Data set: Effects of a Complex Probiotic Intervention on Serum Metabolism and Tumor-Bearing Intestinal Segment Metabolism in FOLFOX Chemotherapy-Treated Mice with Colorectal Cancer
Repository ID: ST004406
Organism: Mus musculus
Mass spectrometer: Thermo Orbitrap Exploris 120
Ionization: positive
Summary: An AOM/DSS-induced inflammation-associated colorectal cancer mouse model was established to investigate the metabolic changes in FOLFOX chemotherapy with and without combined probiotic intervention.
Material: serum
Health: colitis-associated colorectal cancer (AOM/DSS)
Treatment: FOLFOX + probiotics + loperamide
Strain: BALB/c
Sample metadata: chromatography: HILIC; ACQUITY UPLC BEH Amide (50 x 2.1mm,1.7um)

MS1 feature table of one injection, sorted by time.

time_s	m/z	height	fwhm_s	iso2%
153	98.071	3.9e5	11	-
153	282.145	3.4e5	3	-
153	89.071	3.0e5	9	-
153	246.134	2.9e5	11	-
153	199.001	2.7e5	14	-
153	254.150	2.5e5	3	-
153	84.081	1.8e5	21	-
153	171.113	1.7e5	13	-
153	474.291	1.6e5	3	-
153	206.069	1.5e5	4	-
153	183.113	1.1e5	8	-
153	105.066	1.0e5	18	-
153	211.108	1.0e5	5	-
153	139.061	1.0e5	24	-
153	183.124	9.5e4	10	-
153	141.077	8.6e4	9	-
153	182.081	7.8e4	3	-
154	140.002	1.7e6	13	-
154	89.035	9.4e5	6	-
154	192.102	8.6e5	3	-
154	205.061	5.2e5	8	-
154	107.049	3.7e5	34	-
154	144.081	1.7e5	4	-
154	112.062	1.6e5	5	-
154	786.383	1.6e5	3	-
154	176.071	1.5e5	7	-
154	200.128	1.4e5	4	-
154	180.978	1.1e5	13	-
154	228.027	1.1e5	8	-
155	619.286	1.9e6	3	-
155	194.139	1.8e6	3	-
155	614.330	1.1e6	3	-
155	175.119	1.1e6	4	-
155	191.081	8.7e5	3	-
155	635.259	7.9e5	3	-
155	103.054	7.7e5	3	-
155	337.274	5.1e5	3	-
155	149.060	4.8e5	2	-
155	131.049	3.8e5	3	-
155	499.284	3.2e5	3	-
155	260.053	3.1e5	3	-
155	358.207	2.8e5	3	-
155	764.393	2.7e5	3	-
155	375.098	1.8e5	5	-
155	156.077	1.7e5	4	-
155	167.083	1.6e5	3	-
155	359.124	1.6e5	5	-
155	286.036	1.5e5	3	-
155	337.142	1.1e5	4	-
155	402.098	1.1e5	3	-
155	518.318	1.0e5	3	-
155	118.065	1.0e5	5	-
155	289.011	1.0e5	3	-
155	555.293	1.9e6	3	-
155	345.087	1.5e6	3	-
155	573.303	1.1e6	3	-
155	369.112	6.7e5	3	-
155	148.114	4.9e5	12	-
155	595.286	4.6e5	3	-
155	264.054	4.5e5	3	-
155	210.050	3.7e5	3	-
155	245.059	2.7e5	3	-
155	391.094	2.1e5	3	-
155	282.027	1.9e5	3	-
155	480.199	1.6e5	4	-
155	147.117	1.1e5	11	-
155	226.024	9.5e4	3	-
156	261.217	2.8e6	3	-
156	270.202	2.6e6	3	-
156	556.441	9.6e4	12	-
157	335.128	3.0e5	3	-
157	249.061	1.8e5	2	-
157	358.036	1.2e5	3	-
157	303.065	7.6e4	6	-
157	89.115	3.0e6	2	-
157	207.207	2.7e6	3	-
157	198.974	6.8e5	3	-
157	361.210	3.8e5	3	-
157	170.060	3.6e5	3	-
157	146.060	3.1e5	3	-
157	342.170	3.1e5	3	-
157	132.107	2.8e5	4	-
157	248.080	1.2e5	2	-
157	672.525	8.5e4	13	-
158	235.201	8.6e5	3	-
158	155.010	7.3e5	3	-
158	140.068	5.8e5	2	-
158	214.948	2.0e5	3	-
158	345.188	1.8e5	3	-
158	176.992	1.6e5	3	-
158	100.076	1.4e5	4	-
158	319.153	1.1e5	3	-
158	133.108	1.1e5	5	-
158	132.091	8.6e4	4	-
159	89.115	2.8e6	5	-
159	476.277	8.9e4	7	-
159	104.103	2.0e6	7	-
159	230.242	1.1e6	4	-
159	220.118	1.0e6	3	-
159	222.183	5.9e5	4	-
159	352.244	5.9e5	4	-
159	105.114	1.4e5	6	-
159	202.107	1.2e5	3	-
159	249.181	1.0e5	3	-
159	1056.298	9.7e4	3	-
159	624.236	7.4e4	10	-
160	273.121	2.4e6	3	7
160	127.143	2.3e6	3	-
160	104.103	2.0e6	4	-
160	619.287	1.7e6	3	-
160	261.181	1.6e6	3	-
160	216.054	9.9e5	3	-
160	104.114	7.3e5	7	-
160	244.221	6.0e5	3	-
160	209.092	3.5e5	4	-
160	200.076	1.7e5	3	-
160	202.155	1.4e5	4	-
160	182.057	1.3e5	3	-
160	236.162	1.3e5	3	-
160	131.090	1.1e5	3	-
160	299.137	8.6e4	3	-
160	176.091	8.0e4	3	-
160	321.112	7.5e4	5	-
161	156.042	2.9e6	5	8
161	283.163	5.0e5	3	-
161	338.150	3.9e5	4	-
161	266.203	3.9e5	3	-
161	459.250	1.2e5	8	-
161	192.065	8.7e4	5	-
161	365.207	3.2e5	2	-
161	234.127	8.6e4	3	-
162	247.176	2.5e5	8	-
162	417.240	2.4e5	7	-
162	435.250	1.7e5	8	-
162	292.198	1.3e5	3	-
162	452.277	1.1e5	10	-
162	210.050	9.1e4	3	-
163	456.332	1.5e6	3	-
163	202.118	5.8e5	8	-
163	194.138	5.4e5	3	-
163	183.062	1.1e5	5	-
163	213.063	9.8e4	5	-
163	178.086	1.0e6	3	-
163	230.070	6.5e5	4	-
163	342.170	5.6e5	3	-
163	301.143	2.5e5	3	-
163	86.093	2.3e5	3	-
163	205.061	2.3e5	3	-
163	214.092	2.3e5	5	-
163	248.042	2.0e5	4	-
163	199.999	1.8e5	23	-
163	252.102	1.7e5	4	-
163	271.096	1.7e5	6	-
163	345.187	1.4e5	3	-
163	288.180	1.3e5	3	-
163	252.052	1.3e5	4	-
163	176.066	1.3e5	4	-
163	80.049	1.2e5	5	-
163	279.134	1.2e5	3	-
163	116.107	1.1e5	4	-
163	566.345	1.0e5	5	-
163	319.154	9.7e4	3	-
163	229.086	9.2e4	5	-
163	255.119	8.5e4	11	-
163	232.103	8.4e4	9	-
163	228.196	7.9e4	7	-
163	236.074	7.7e4	5	-
163	250.038	7.6e4	4	-
163	192.040	6.9e4	3	-
164	87.100	1.7e6	4	-
164	130.086	1.5e6	15	-
164	72.081	1.3e6	5	-
164	394.114	7.0e5	3	-
164	98.975	4.0e5	24	-
164	223.084	3.3e5	6	-
164	86.099	2.0e5	3	-
164	276.048	1.9e5	5	-
164	260.053	1.7e5	4	-
164	261.108	1.5e5	3	-
164	353.087	1.4e5	3	-
164	275.124	1.4e5	3	-
164	223.107	1.2e5	3	-
164	180.978	1.0e5	9	-
164	312.155	9.1e4	5	-
164	243.053	9.0e4	4	-
165	152.070	1.4e6	4	-
165	411.049	6.6e5	3	-
165	158.012	6.0e5	15	-
165	427.023	5.3e5	3	-
165	260.074	4.1e5	5	-
165	268.129	3.8e5	3	-
165	113.071	3.0e5	12	-
165	243.984	2.2e5	3	-
165	323.000	1.9e5	3	-
165	86.100	1.7e5	4	-
165	449.005	1.1e5	3	-
165	199.101	1.0e5	7	-
165	116.986	9.4e4	12	-
165	433.031	8.3e4	3	-
165	155.118	8.1e4	10	-
